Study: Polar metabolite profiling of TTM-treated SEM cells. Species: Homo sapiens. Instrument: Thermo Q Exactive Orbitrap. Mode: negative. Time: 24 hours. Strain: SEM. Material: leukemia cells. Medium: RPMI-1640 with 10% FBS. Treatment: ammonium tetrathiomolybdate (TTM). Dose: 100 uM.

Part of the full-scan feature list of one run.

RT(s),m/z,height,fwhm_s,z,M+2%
654,451.052,8.7e5,21,-,-
654,735.981,5.2e5,10,-,-
654,526.071,4.2e5,15,-,-
654,408.045,3.4e5,15,-,-
654,107.999,2.2e5,9,-,-
654,258.061,2.2e5,16,-,-
654,322.980,1.9e5,10,-,-
655,452.048,2.2e6,22,-,-
655,88.988,1.9e6,15,-,-
655,307.047,1.9e6,16,1,-
655,228.996,1.3e6,32,-,-
655,279.052,1.3e6,23,-,-
655,402.994,6.8e5,10,-,-
655,266.051,4.0e5,45,-,-
655,105.757,3.8e5,20,-,-
655,438.981,3.6e5,22,-,-
655,319.043,3.3e5,24,-,-
655,469.046,2.9e5,9,-,-
655,411.077,2.7e5,29,-,-
657,534.968,8.4e5,13,-,-
657,280.038,6.8e5,19,1,-
657,89.006,3.5e5,10,-,-
657,169.007,2.1e5,7,-,-
658,207.022,5.1e5,14,-,-
658,135.073,4.7e5,10,-,-
658,208.046,3.5e5,12,-,-
658,171.066,3.3e5,35,-,-
658,161.026,2.8e5,13,-,-
659,272.041,9.0e5,32,-,-
659,135.045,3.1e5,19,-,-
659,139.003,2.5e5,12,-,-
659,334.077,2.3e5,22,-,-
660,423.045,1.6e6,15,-,-
660,286.919,1.5e6,92,-,-
660,350.041,1.2e6,24,-,-
660,426.030,1.0e6,17,1,-
660,495.043,9.8e5,12,-,-
660,157.011,7.7e5,28,-,-
660,276.044,5.9e5,23,-,-
660,438.022,5.7e5,27,-,-
660,262.028,4.5e5,13,-,-
660,422.055,4.5e5,17,-,-
660,481.063,3.9e5,32,-,-
660,346.041,3.3e5,19,-,-
660,156.030,3.1e5,31,-,-
660,183.102,2.8e5,49,-,-
660,346.077,2.4e5,16,-,-
660,322.077,2.3e5,16,-,-
660,297.025,2.3e5,22,-,-
660,458.038,2.2e5,13,-,-
660,305.061,2.0e5,13,-,-
660,185.154,1.9e5,14,-,-
661,306.939,7.8e5,27,-,-
661,310.988,5.0e5,31,-,-
661,135.038,4.8e5,26,-,-
661,391.031,4.3e5,13,-,-
661,135.041,3.0e5,15,-,-
661,264.044,2.2e5,7,-,-
662,265.056,2.3e6,15,-,-
662,434.061,5.9e5,21,-,-
662,152.989,4.6e5,22,-,-
662,362.051,4.6e5,16,-,-
662,97.029,2.5e5,16,-,-
662,404.083,2.5e5,34,-,-
662,107.999,2.1e5,14,-,-
664,435.058,1.8e6,20,1,-
664,392.027,1.3e6,10,-,-
664,381.048,9.4e5,16,-,-
664,275.051,9.0e5,10,-,-
664,479.047,7.0e5,21,-,-
664,132.030,5.4e5,16,-,-
664,452.992,5.0e5,23,-,-
664,361.058,2.7e5,14,-,-
664,362.016,2.6e5,10,-,-
664,482.045,2.6e5,10,-,-
664,483.060,2.2e5,12,-,-
664,477.032,2.0e5,14,-,-
664,148.025,1.9e5,10,-,-
664,414.050,1.9e5,14,-,-
664,108.004,1.9e5,33,-,-
665,395.027,1.2e6,13,-,-
665,467.047,8.3e5,22,-,-
665,182.964,8.2e5,350,-,-
665,141.019,4.1e5,19,-,-
665,367.051,2.9e5,15,-,-
665,316.067,2.4e5,33,-,-
665,143.035,2.4e5,10,-,-
665,175.036,2.4e5,12,-,-
665,288.072,2.2e5,12,-,-
665,254.030,1.9e5,14,-,-
666,179.019,1.6e6,15,-,-
666,458.902,1.6e6,74,1,-
666,270.025,1.4e6,13,-,-
666,483.043,9.3e5,14,-,-
666,395.082,9.3e5,27,-,-
666,436.040,5.3e5,15,-,-
666,491.047,4.6e5,31,-,-
666,429.051,3.3e5,15,-,-
666,521.057,3.1e5,33,-,-
666,525.052,2.6e5,9,-,-
666,325.019,2.6e5,12,-,-
666,231.062,2.4e5,14,-,-
666,157.014,2.1e5,12,-,-
667,262.056,3.3e6,14,1,-
667,267.035,3.0e6,14,1,13
667,242.030,2.8e6,13,-,-
667,135.025,1.6e6,16,-,-
667,261.948,1.4e6,14,-,-
667,88.988,1.0e6,5,-,-
667,288.917,7.3e5,56,-,-
667,203.067,3.7e5,16,-,-
667,394.030,3.3e5,10,-,-
667,178.992,2.7e5,22,-,-
667,380.052,2.5e5,12,-,-
668,363.056,2.6e6,13,1,-
668,260.040,1.3e6,30,-,-
668,423.077,1.2e6,23,-,-
668,332.062,1.2e6,26,-,-
668,351.056,1.0e6,34,-,-
668,218.030,7.1e5,16,-,-
668,407.094,4.4e5,13,-,-
668,276.929,3.8e5,10,-,-
668,551.068,3.7e5,13,-,-
668,256.046,3.5e5,21,-,-
668,189.040,3.2e5,22,-,-
668,252.044,3.0e5,17,-,-
668,341.051,3.0e5,14,-,-
668,183.030,2.9e5,45,-,-
668,135.945,2.7e5,50,-,-
668,228.014,2.5e5,12,-,-
668,286.056,2.4e5,6,-,-
668,184.961,2.4e5,7,-,-
668,374.072,2.4e5,17,-,-
668,311.051,2.0e5,7,-,-
668,169.007,1.9e5,13,-,-
668,354.046,1.9e5,7,-,-
668,355.088,1.8e5,9,-,-
669,437.037,1.5e6,17,-,-
669,465.032,1.3e6,13,1,-
669,329.051,1.3e6,12,-,-
669,241.011,4.5e5,10,-,-
669,199.990,2.6e5,22,-,-
669,311.041,2.4e5,16,-,-
669,444.077,2.2e5,15,-,-
669,193.007,2.2e5,26,-,-
669,112.937,2.0e5,21,-,-
669,376.088,1.9e5,14,-,-
671,177.040,9.9e5,14,-,-
671,299.040,9.8e5,30,-,-
671,159.029,5.4e5,21,-,-
671,464.035,3.6e5,15,-,-
672,385.099,5.2e5,10,-,-
672,557.080,4.5e5,10,-,-
672,214.035,2.8e5,24,-,-
672,155.035,2.6e5,30,-,-
672,453.088,2.5e5,8,-,-
673,303.083,3.3e5,16,-,-
673,169.087,2.1e5,20,-,-
673,434.093,1.9e5,7,-,-
674,143.035,2.0e5,6,-,-
675,162.040,2.0e5,9,-,-
676,303.999,1.1e6,10,-,-
676,446.953,7.8e5,12,-,-
676,319.011,4.9e5,14,-,-
676,362.992,4.5e5,66,-,-
676,364.020,2.5e5,23,-,-
676,260.992,2.4e5,34,-,-
676,383.083,2.3e5,24,-,-
676,419.082,2.1e5,26,-,-
678,118.995,2.2e6,13,-,-
678,206.030,2.0e6,15,-,-
678,368.976,1.4e6,14,1,-
678,262.024,1.0e6,36,-,-
678,360.057,6.0e5,16,-,-
678,76.012,4.8e5,16,-,-
678,333.026,4.4e5,13,-,-
678,350.965,4.0e5,10,-,-
678,118.963,3.8e5,19,-,-
678,230.030,3.5e5,51,-,-
678,247.026,2.8e5,15,-,-
678,402.010,2.5e5,12,-,-
678,469.063,2.3e5,13,-,-
678,189.021,2.2e5,5,-,-
678,188.020,2.1e5,19,-,-
679,118.994,2.9e6,15,-,-
679,159.010,2.4e6,12,-,-
679,202.004,1.1e6,12,-,-
679,365.016,1.0e6,20,-,-
679,118.993,9.8e5,16,-,-
679,366.067,8.2e5,22,-,-
679,349.002,8.1e5,13,-,-
679,140.980,7.4e5,16,-,-
679,119.005,5.6e5,15,-,-
679,219.031,5.6e5,17,-,-
679,236.970,4.2e5,13,-,-
679,74.001,3.8e5,13,-,-
679,154.942,3.7e5,10,-,-
679,426.021,3.5e5,9,-,-
679,100.008,2.9e5,14,-,-
679,426.953,2.7e5,46,-,-
679,409.062,2.2e5,21,-,-
680,101.005,1.2e6,5,-,-
680,158.014,5.7e5,12,-,-
680,262.950,4.4e5,8,-,-
680,270.958,3.5e5,9,-,-
680,239.040,2.5e5,26,-,-
680,322.980,2.1e5,26,-,-
680,237.004,2.1e5,12,-,-
680,416.083,2.0e5,13,-,-
681,260.986,8.4e5,12,-,-
681,304.011,5.1e5,10,-,-
681,116.035,3.9e5,27,-,-
681,375.037,3.8e5,41,-,-
681,365.034,2.6e5,12,-,-
681,390.067,2.5e5,42,-,-
681,404.937,2.5e5,7,-,-
682,144.995,7.8e5,12,-,-
682,239.004,6.7e5,18,-,-
682,146.024,3.5e5,99,-,-
682,184.985,2.3e5,16,-,-
682,439.072,2.3e5,25,-,-
682,349.077,2.1e5,15,-,-
682,121.005,2.0e5,8,-,-
683,192.981,1.2e6,14,-,-
683,290.020,1.2e6,15,-,-
683,314.947,2.9e5,9,-,-
683,364.032,2.7e5,21,-,-
683,282.082,1.9e5,23,-,-
685,344.008,3.9e5,13,-,-
685,231.051,2.2e5,14,-,-
686,116.983,1.5e6,23,-,-
686,359.073,4.3e5,12,-,-
687,336.046,1.2e6,15,1,-
687,300.036,1.2e6,14,-,-
687,335.073,7.7e5,13,-,-
687,259.022,4.5e5,14,-,-
687,465.068,2.7e5,35,-,-
688,293.032,8.5e5,20,-,-
688,343.030,7.5e5,18,-,-
688,252.998,5.7e5,12,-,-
688,212.020,5.6e5,19,-,-
688,258.025,3.8e5,34,-,-
688,322.077,2.4e5,15,-,-
688,451.053,2.1e5,11,-,-
688,403.032,1.9e5,7,-,-
689,292.036,2.7e5,20,-,-
689,178.992,2.2e5,16,-,-
689,394.991,2.0e5,14,-,-
690,201.004,1.3e6,20,-,-
690,168.981,6.4e5,12,-,-
690,348.057,4.5e5,38,-,-
690,351.017,2.7e5,9,-,-
690,256.046,2.2e5,11,-,-
690,448.969,2.2e5,6,-,-
692,334.046,2.4e6,19,-,-
692,395.027,1.8e6,14,1,-
692,345.046,1.7e6,19,1,-
692,424.041,1.2e6,11,-,-
692,407.027,7.5e5,12,-,-
692,439.034,5.9e5,7,-,-
692,301.056,5.3e5,26,-,-
692,189.004,3.6e5,38,-,-
692,417.051,3.4e5,6,-,-
692,352.981,3.3e5,19,-,-
692,433.061,2.7e5,28,-,-
692,144.030,2.5e5,36,-,-
692,383.063,2.2e5,15,-,-
692,268.038,1.8e5,7,-,-
693,100.988,1.1e6,6,-,-
693,364.051,5.0e5,28,-,-
693,353.052,3.9e5,34,-,-
693,136.040,2.8e5,16,-,-
693,237.999,2.4e5,12,-,-
693,250.028,2.1e5,13,-,-
693,183.004,1.8e5,12,-,-
694,87.009,1.3e6,32,-,-
694,229.976,3.2e5,98,-,-
695,381.048,9.6e5,18,-,-
695,162.004,2.9e5,8,-,-
695,439.021,2.6e5,11,-,-
695,333.082,2.4e5,16,-,-
695,334.077,2.4e5,15,-,-
695,114.019,1.9e5,30,-,-
696,427.053,3.3e6,14,1,-
696,303.999,2.2e6,13,-,-
696,216.979,2.1e6,13,-,-
696,261.005,1.8e6,18,-,-
696,232.014,1.1e6,19,-,-
696,338.966,7.8e5,14,-,-
696,426.056,7.3e5,16,-,-
696,377.017,7.1e5,6,-,-
696,394.031,5.9e5,11,-,-
696,396.046,5.7e5,15,-,-
696,113.024,5.3e5,25,-,-
696,215.983,4.6e5,13,-,-
696,497.058,4.5e5,12,-,-
696,440.997,2.8e5,9,-,-
696,380.052,2.8e5,19,-,-
696,366.036,2.1e5,11,-,-
697,90.992,3.5e6,7,-,-
697,328.927,3.3e6,13,1,-
697,147.030,2.8e6,28,-,-
697,397.042,2.2e6,15,1,-
697,128.968,1.6e6,18,1,15
697,245.010,1.0e6,13,-,-
697,418.959,9.6e5,15,-,-
697,276.072,9.4e5,20,-,-
697,161.026,9.4e5,13,-,-
697,367.032,8.7e5,15,-,-
697,134.975,7.8e5,12,-,-
697,443.013,4.5e5,15,-,-
697,494.077,4.0e5,25,-,-
697,416.943,3.7e5,6,-,-
697,320.958,3.3e5,11,-,-
697,212.952,3.2e5,12,-,-
697,244.014,3.1e5,12,-,-
697,160.030,3.1e5,8,-,-
697,386.072,2.6e5,40,-,-
697,191.036,2.6e5,22,-,-
697,140.035,2.2e5,16,-,-
697,234.030,2.0e5,8,-,-
699,290.947,2.6e6,15,-,-
699,222.936,2.5e6,20,-,-
699,322.971,2.4e6,13,1,-
699,300.921,1.1e6,13,-,-
699,340.981,1.1e6,13,-,-
699,235.026,1.1e6,13,-,-
699,88.965,5.9e5,8,-,-
699,260.009,5.2e5,14,-,-
699,205.016,4.0e5,16,-,-
699,292.945,3.8e5,12,-,-
699,230.975,3.7e5,15,-,-
699,411.039,3.3e5,13,-,-
699,165.048,3.1e5,13,-,-
699,298.934,3.1e5,11,-,-
699,450.088,2.8e5,30,-,-
699,88.998,2.6e5,15,-,-
699,243.895,2.6e5,18,-,-
699,185.082,2.6e5,276,-,-
699,611.145,2.5e5,15,-,-
699,374.072,2.4e5,23,-,-
699,202.950,2.1e5,6,-,-
699,267.014,1.9e5,18,-,-
700,222.943,1.5e6,16,-,-
700,200.952,1.0e6,14,-,-
700,441.049,7.7e5,19,-,-
700,410.990,6.6e5,13,-,-
700,323.006,4.9e5,14,-,-
700,150.951,4.8e5,18,-,-
700,206.960,4.5e5,14,-,-
700,392.976,4.0e5,9,-,-
700,165.032,3.7e5,14,-,-
700,234.014,2.7e5,20,-,-
700,173.026,2.4e5,14,-,-
701,336.057,1.2e6,35,-,-
701,149.954,8.2e5,16,-,-
701,186.969,5.0e5,15,-,-
701,201.981,2.9e5,74,-,-
701,158.009,2.8e5,21,-,-
701,617.152,2.6e5,14,-,-
701,286.056,2.5e5,33,-,-
701,216.930,2.3e5,11,-,-
701,320.994,2.2e5,13,-,-
701,330.046,2.0e5,25,-,-
701,531.030,2.0e5,7,-,-
702,221.938,2.9e6,19,-,-
702,203.983,1.5e6,14,-,-
702,110.970,9.9e5,38,-,-
702,241.994,4.6e5,16,-,-
702,220.930,4.4e5,15,-,-
702,166.965,2.6e5,12,-,-
702,143.035,2.4e5,22,-,-
702,216.939,2.3e5,22,-,-
702,126.944,2.0e5,22,-,-
703,88.985,2.6e6,12,-,-
703,226.932,2.1e6,13,-,-
703,154.947,1.3e6,15,-,-
703,131.998,1.1e6,15,-,-
703,388.948,4.6e5,15,-,-
703,149.958,3.7e5,16,-,-
703,308.062,3.4e5,46,-,-
703,144.945,3.3e5,28,-,-
703,291.949,3.2e5,11,-,-
703,185.009,2.9e5,30,-,-
703,276.987,2.4e5,33,-,-
703,314.005,2.3e5,22,-,-
704,300.913,2.9e6,14,-,-
704,221.943,2.6e6,18,-,-
704,276.004,1.8e6,14,-,-
704,376.894,1.2e6,15,1,-
704,178.983,9.3e5,20,-,-
704,288.036,6.3e5,26,-,-
704,114.984,5.4e5,15,-,-
704,310.971,5.3e5,15,-,-
704,282.956,4.1e5,15,-,-
704,88.004,3.1e5,15,-,-
704,323.042,3.0e5,29,-,-
704,186.965,2.9e5,21,-,-
704,292.960,2.8e5,13,-,-
704,338.072,2.7e5,33,-,-
